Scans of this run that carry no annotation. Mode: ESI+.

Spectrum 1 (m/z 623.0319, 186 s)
623.031;100, 558.016;24, 541.007;7, 540.004;74, 477.986;32, 475.991;14, 457.976;4, 455.980;14, 415.968;9, 413.970;10, 393.962;15, 351.952;4, 331.944;8, 289.929;5

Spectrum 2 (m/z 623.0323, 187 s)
623.031;100, 558.013;27, 541.007;11, 540.004;90, 477.983;31, 475.989;21, 457.978;6, 455.982;15, 415.967;12, 413.972;10, 395.960;4, 393.963;19, 353.948;4, 351.952;5, 331.945;10, 329.945;4, 289.932;4, 125.968;4

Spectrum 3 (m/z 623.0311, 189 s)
623.032;100, 558.014;24, 541.009;10, 540.004;77, 477.985;33, 475.989;19, 457.980;4, 455.982;12, 415.968;9, 413.972;11, 393.963;17, 373.956;4, 351.953;5, 331.946;6, 289.932;5, 269.924;4

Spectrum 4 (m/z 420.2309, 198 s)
420.230;100, 403.224;20, 402.220;71, 385.212;3, 384.205;8, 380.278;5, 194.066;6, 130.979;4

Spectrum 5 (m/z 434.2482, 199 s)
434.248;100, 349.210;5, 348.208;21, 331.199;4, 330.197;16, 313.187;1, 312.184;1, 302.195;1, 232.121;1, 220.118;1, 87.017;2

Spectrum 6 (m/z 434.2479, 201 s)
434.248;100, 416.239;2, 351.226;2, 350.220;2, 349.215;4, 348.206;23, 332.212;2, 330.199;8, 243.073;2, 207.058;2, 204.087;2, 121.042;1, 87.016;3

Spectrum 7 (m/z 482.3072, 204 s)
482.308;37, 439.282;23, 438.280;100, 322.185;5, 298.190;5, 208.115;9, 136.045;6, 81.044;5

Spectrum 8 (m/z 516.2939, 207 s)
516.293;58, 474.273;6, 473.272;36, 472.265;100, 454.250;10, 426.258;5, 332.182;5, 194.099;6, 145.080;4

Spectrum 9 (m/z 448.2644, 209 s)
448.265;100, 431.255;9, 430.255;40, 412.249;3, 348.206;8, 331.197;3, 330.197;18, 317.204;3, 313.187;3, 246.134;3, 140.045;3, 136.039;12, 101.031;12

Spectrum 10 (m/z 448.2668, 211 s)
448.265;100, 446.285;1, 431.256;2, 430.253;11, 362.221;2, 349.213;6, 348.208;10, 344.212;2, 330.198;6, 328.204;1, 312.183;1, 136.037;3, 101.035;1

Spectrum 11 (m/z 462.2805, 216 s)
462.280;100, 446.278;3, 445.272;15, 444.269;45, 426.259;4, 348.207;2, 330.197;6, 279.181;4

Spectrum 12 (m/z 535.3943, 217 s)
533.325;19, 349.213;10, 348.208;35, 280.185;14, 279.181;100, 189.053;4, 188.053;10, 146.037;4, 144.058;5

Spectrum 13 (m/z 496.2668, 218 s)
496.265;100, 494.336;4, 493.330;2, 480.269;4, 479.257;21, 478.256;51, 349.205;3, 348.209;10, 331.198;3, 330.199;10, 156.998;3, 133.080;3, 131.027;5

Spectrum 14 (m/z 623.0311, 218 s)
623.031;100, 558.015;27, 541.005;9, 540.004;77, 478.984;4, 477.984;27, 475.990;14, 457.978;5, 455.981;16, 415.965;12, 413.973;11, 393.964;16, 351.952;6, 331.945;7, 291.927;4, 290.916;4, 289.932;4, 269.923;3

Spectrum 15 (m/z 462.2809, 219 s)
462.279;100, 460.308;5, 446.280;3, 445.273;2, 444.267;6, 350.226;3, 349.209;7, 348.209;14, 331.195;3, 330.201;6, 311.132;3, 148.039;5, 102.031;4

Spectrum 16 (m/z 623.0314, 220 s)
623.032;100, 558.015;27, 541.008;10, 540.003;85, 477.984;27, 475.989;17, 457.979;6, 455.983;15, 415.968;11, 413.971;14, 393.964;17, 353.946;5, 351.951;7, 349.954;4, 331.943;10, 291.927;5, 289.933;7

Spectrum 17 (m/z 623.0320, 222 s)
623.031;100, 558.016;24, 541.009;9, 540.004;84, 477.985;34, 475.990;20, 457.978;7, 455.982;14, 415.966;12, 413.970;11, 393.964;18, 373.956;4, 353.947;4, 351.949;8, 331.944;9, 290.915;5, 289.932;6, 287.935;4

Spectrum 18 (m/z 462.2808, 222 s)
462.281;100, 445.276;6, 444.268;5, 349.165;7, 348.210;6, 109.075;5

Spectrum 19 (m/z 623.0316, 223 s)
623.032;100, 558.016;27, 541.005;8, 540.004;76, 478.986;4, 477.985;30, 475.990;18, 457.978;5, 455.983;19, 415.966;10, 413.970;10, 395.959;4, 393.963;19, 353.945;4, 351.952;6, 333.940;4, 331.944;8, 289.933;6

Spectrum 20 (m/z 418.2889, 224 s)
418.290;100, 349.218;7, 348.208;31, 331.195;7, 330.196;22, 220.128;4, 194.066;4, 148.993;4, 130.982;5

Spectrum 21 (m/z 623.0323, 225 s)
623.032;100, 559.013;4, 558.016;23, 541.005;7, 540.003;78, 477.985;30, 475.987;15, 457.983;4, 455.983;13, 415.969;10, 413.971;11, 395.961;4, 393.964;18, 351.951;6, 331.944;9, 289.932;6

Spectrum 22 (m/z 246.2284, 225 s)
246.228;100, 244.191;2, 229.222;3, 228.217;20, 202.199;4, 106.061;9, 102.065;5, 88.049;10, 70.036;3

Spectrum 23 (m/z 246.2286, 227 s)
246.228;100, 230.220;3, 228.221;16, 226.167;4, 202.195;3, 184.190;4, 154.053;3, 113.940;3, 106.060;10, 102.067;10, 95.056;3, 88.049;13, 70.036;6

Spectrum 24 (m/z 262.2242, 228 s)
262.224;35, 215.203;12, 214.200;100, 118.062;7, 88.049;18

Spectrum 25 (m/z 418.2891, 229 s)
418.288;100, 350.221;8, 349.209;14, 348.207;16, 330.198;18, 312.188;5, 137.001;8

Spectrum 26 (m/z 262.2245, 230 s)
262.224;31, 244.213;12, 215.207;10, 214.201;100, 200.905;5, 148.990;9, 130.978;10, 127.009;11, 118.063;10, 105.044;6, 88.049;19

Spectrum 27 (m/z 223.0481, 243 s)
210.992;9, 209.994;11, 208.995;100, 208.014;9, 207.015;89, 191.986;15, 190.982;85, 189.004;4, 180.963;6, 170.996;4, 169.017;4, 151.004;16, 132.991;9, 73.019;12

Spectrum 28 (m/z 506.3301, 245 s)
506.334;36, 137.043;10, 136.039;100

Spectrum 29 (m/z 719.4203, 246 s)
719.419;100, 701.403;5, 673.402;7, 658.432;6, 657.413;11, 587.387;5, 455.337;6, 265.063;5

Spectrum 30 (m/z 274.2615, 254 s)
274.261;100, 272.239;1, 257.257;3, 256.248;18, 230.230;2, 173.113;2, 135.096;2, 130.972;2, 107.022;1, 106.064;9, 102.065;6, 88.049;12

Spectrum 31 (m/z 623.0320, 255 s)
623.032;100, 558.016;22, 541.007;7, 540.005;73, 477.987;27, 475.988;16, 457.979;5, 455.983;13, 415.965;9, 413.971;10, 393.965;18, 391.970;3, 373.957;4, 351.952;4, 331.944;9

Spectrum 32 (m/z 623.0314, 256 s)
623.031;100, 558.015;22, 541.006;9, 540.004;82, 477.984;26, 475.990;13, 457.976;4, 455.983;18, 415.966;10, 413.970;10, 393.964;16, 373.956;5, 353.946;4, 351.951;5, 331.944;7, 289.931;4

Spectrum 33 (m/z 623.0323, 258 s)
623.031;100, 558.013;26, 541.006;9, 540.004;84, 478.980;4, 477.986;30, 475.990;17, 457.979;5, 455.985;16, 415.967;13, 413.971;13, 393.964;17, 353.946;4, 351.952;8, 331.944;7, 289.932;5

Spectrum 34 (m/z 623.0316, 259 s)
623.031;100, 558.014;30, 541.004;10, 540.004;83, 477.985;30, 475.992;15, 457.981;4, 455.984;15, 415.968;9, 413.969;11, 393.964;17, 373.957;5, 353.949;4, 351.953;5, 331.945;10, 289.929;5, 269.925;4

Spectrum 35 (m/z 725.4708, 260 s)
426.359;29, 425.357;100, 409.353;4, 408.348;32, 407.345;94, 380.352;25, 379.350;83, 362.343;6, 361.339;22, 253.202;5, 165.144;5, 155.123;7, 151.127;9, 137.111;13, 123.094;10, 109.076;10, 95.059;10, 81.042;5

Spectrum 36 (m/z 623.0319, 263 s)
623.032;100, 558.016;25, 541.006;9, 540.004;78, 477.987;32, 475.989;15, 457.974;4, 455.982;15, 415.965;9, 413.972;11, 393.966;17, 373.956;4, 351.950;6, 333.940;4, 331.944;8, 290.918;4, 289.932;6, 287.938;5

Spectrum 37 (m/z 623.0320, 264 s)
623.032;100, 559.018;4, 558.015;24, 541.008;10, 540.004;81, 478.984;4, 477.985;28, 475.989;16, 457.978;5, 455.985;15, 415.968;10, 413.971;11, 393.964;15, 353.948;5, 351.952;7, 331.946;9, 291.928;4, 289.931;5

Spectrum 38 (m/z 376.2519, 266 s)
376.252;100, 358.240;3, 303.179;5, 302.175;31, 294.177;3, 293.175;15, 292.190;23, 276.168;2, 275.164;10, 274.179;2, 219.098;2, 218.113;7, 210.114;2, 209.112;16, 208.127;3, 126.032;1, 125.048;2

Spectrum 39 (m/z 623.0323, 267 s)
623.032;100, 558.015;25, 541.006;8, 540.003;81, 477.986;27, 475.991;18, 457.979;6, 455.981;14, 415.964;12, 413.972;8, 398.234;6, 395.958;4, 393.962;13, 351.951;7, 331.943;7, 329.948;4, 289.934;5

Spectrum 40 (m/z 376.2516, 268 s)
376.251;100, 303.183;6, 302.175;26, 293.175;15, 292.192;31, 276.172;4, 275.163;11, 219.100;2, 218.112;6, 209.112;20, 208.134;2, 191.098;2, 157.082;2

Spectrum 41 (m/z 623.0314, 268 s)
623.031;100, 558.016;20, 541.009;11, 540.004;75, 477.984;24, 475.991;12, 455.982;10, 415.966;9, 413.971;8, 393.963;15, 351.949;5, 331.943;8, 287.937;4

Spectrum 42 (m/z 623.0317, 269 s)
623.032;100, 558.016;30, 541.006;10, 540.004;82, 477.985;27, 475.990;22, 457.976;7, 455.984;15, 415.967;11, 413.972;14, 395.959;4, 393.962;18, 351.950;6, 331.945;11, 311.937;4, 291.927;4, 289.930;6, 269.926;6

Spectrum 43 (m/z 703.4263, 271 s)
703.427;100, 686.416;3, 685.417;5, 658.418;2, 657.423;6, 644.012;4, 642.424;6, 641.426;12, 571.382;4, 440.342;2, 439.337;7, 305.070;2

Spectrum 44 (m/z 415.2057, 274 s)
413.278;16, 135.057;16, 120.065;11, 119.061;100, 107.060;11

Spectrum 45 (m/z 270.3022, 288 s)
270.303;100, 187.209;2, 186.203;33, 130.979;4, 93.045;2

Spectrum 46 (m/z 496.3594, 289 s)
496.359;40, 478.349;9, 237.138;11, 236.134;100

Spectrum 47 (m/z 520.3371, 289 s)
518.340;17, 433.277;6, 432.275;28, 431.270;100, 415.276;21, 184.055;20

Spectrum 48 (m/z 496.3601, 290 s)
496.359;29, 478.350;7, 237.137;13, 236.134;100

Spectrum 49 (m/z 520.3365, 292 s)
520.335;11, 502.324;5, 431.271;6, 337.267;4, 185.059;5, 184.055;100, 124.978;6, 104.081;26, 86.069;6

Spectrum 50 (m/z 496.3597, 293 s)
496.359;97, 479.351;5, 478.348;19, 237.138;11, 236.134;100, 144.080;5

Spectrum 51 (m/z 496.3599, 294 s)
496.360;70, 479.352;6, 478.350;15, 237.138;12, 236.135;100, 144.081;5

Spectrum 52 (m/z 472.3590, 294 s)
472.358;32, 454.347;8, 237.137;14, 236.134;100, 144.080;4

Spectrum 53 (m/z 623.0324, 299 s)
623.032;100, 558.016;24, 541.009;9, 540.004;71, 477.984;25, 475.989;14, 457.976;4, 455.981;11, 415.966;12, 413.972;8, 393.966;13, 373.955;4, 351.950;4, 349.956;4, 333.939;5, 331.947;6, 289.930;4, 269.925;4

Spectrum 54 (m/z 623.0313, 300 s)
623.031;100, 558.014;23, 541.003;9, 540.005;71, 478.981;4, 477.985;28, 475.988;13, 455.983;14, 415.966;8, 413.972;10, 393.966;14, 353.946;4, 351.953;5, 331.944;7, 289.931;4, 287.935;4

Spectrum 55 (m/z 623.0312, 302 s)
623.031;100, 558.015;27, 541.009;8, 540.003;75, 478.987;5, 477.984;26, 475.990;13, 455.983;12, 415.964;8, 413.971;9, 393.964;14, 353.944;4, 351.951;4, 331.945;6, 289.931;6, 287.937;4, 269.925;4

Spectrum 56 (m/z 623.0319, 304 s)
623.032;100, 558.015;24, 541.003;11, 540.004;81, 478.983;6, 477.985;37, 475.991;17, 457.981;5, 455.981;16, 415.968;14, 413.972;10, 395.956;4, 393.964;15, 351.951;7, 331.945;11, 289.932;6, 287.934;4

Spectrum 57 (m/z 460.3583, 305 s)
460.358;71, 458.230;5, 457.225;6, 442.347;18, 338.269;4, 337.260;9, 237.139;11, 236.134;100, 194.986;6, 147.101;4, 144.079;7, 81.043;5

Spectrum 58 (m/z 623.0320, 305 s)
623.032;100, 559.024;4, 558.013;26, 541.008;10, 540.004;71, 478.985;4, 477.986;30, 475.990;11, 457.978;4, 455.981;11, 415.965;11, 413.971;8, 395.962;4, 393.964;15, 351.952;5, 331.943;8, 289.929;5, 269.924;3

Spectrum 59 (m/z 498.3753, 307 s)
498.375;78, 481.365;5, 480.365;16, 237.138;11, 236.134;100, 144.080;5

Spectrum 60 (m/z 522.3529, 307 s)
522.352;17, 520.357;6, 504.341;5, 434.292;7, 433.286;27, 185.058;7, 184.055;100, 124.976;5, 104.082;23, 86.069;4

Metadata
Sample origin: Dacrymyces chrysospermus
MS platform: impact HD
Setting: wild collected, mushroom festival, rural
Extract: methanol
Material: mushroom fruiting body tissue
Data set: Mount Pisgah Mushrooms 2019 Samples
